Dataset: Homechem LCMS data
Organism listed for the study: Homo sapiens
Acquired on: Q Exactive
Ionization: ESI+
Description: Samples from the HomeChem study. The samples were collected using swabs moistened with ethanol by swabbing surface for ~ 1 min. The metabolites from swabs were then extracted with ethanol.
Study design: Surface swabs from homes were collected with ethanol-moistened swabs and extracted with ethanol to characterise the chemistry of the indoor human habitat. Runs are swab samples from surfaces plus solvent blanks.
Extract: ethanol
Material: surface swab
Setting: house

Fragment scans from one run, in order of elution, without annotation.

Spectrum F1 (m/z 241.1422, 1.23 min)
<masses>75.0001 95.0490 99.0441 107.0851 109.0648 121.0641 165.0905 181.0855 223.0949 241.1410</masses>
<heights>4 8 9 4 4 4 7 10 11 100</heights>

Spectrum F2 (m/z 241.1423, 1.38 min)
<masses>95.0495 99.0438 108.9314 161.0957 167.0698 177.0910 181.0860 200.1615 223.0949 241.1410</masses>
<heights>7 8 5 7 6 6 8 6 10 100</heights>

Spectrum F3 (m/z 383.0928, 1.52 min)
<masses>92.0874 221.0795 383.0928</masses>
<heights>5 9 100</heights>

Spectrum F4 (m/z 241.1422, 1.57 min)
<masses>95.0496 99.0442 119.0853 123.0808 181.0858 223.0958 241.1412</masses>
<heights>6 17 4 5 7 12 100</heights>

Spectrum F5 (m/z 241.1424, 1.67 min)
<masses>95.0492 99.0440 111.0802 135.0801 177.0913 181.0857 195.1020 223.0949 223.1324 241.1413</masses>
<heights>10 15 7 8 11 20 10 19 9 100</heights>

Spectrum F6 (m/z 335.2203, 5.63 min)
<masses>81.0702 95.0853 107.0854 109.1011 121.1003 125.0959 133.1010 135.0806 151.1119 335.2195</masses>
<heights>11 10 8 10 7 8 7 7 9 100</heights>

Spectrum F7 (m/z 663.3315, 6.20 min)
<masses>96.0820 239.0858 543.3858 642.9919 663.3346</masses>
<heights>2 2 17 2 100</heights>

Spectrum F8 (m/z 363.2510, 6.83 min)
<masses>81.0701 93.0699 95.0855 107.0854 109.1011 119.0856 125.0954 151.1114 159.1172 363.2502</masses>
<heights>9 7 20 14 8 10 12 8 8 100</heights>

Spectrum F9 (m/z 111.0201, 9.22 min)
<masses>88.0042 93.0699 97.0095 106.0147</masses>
<heights>100 3 72 4</heights>
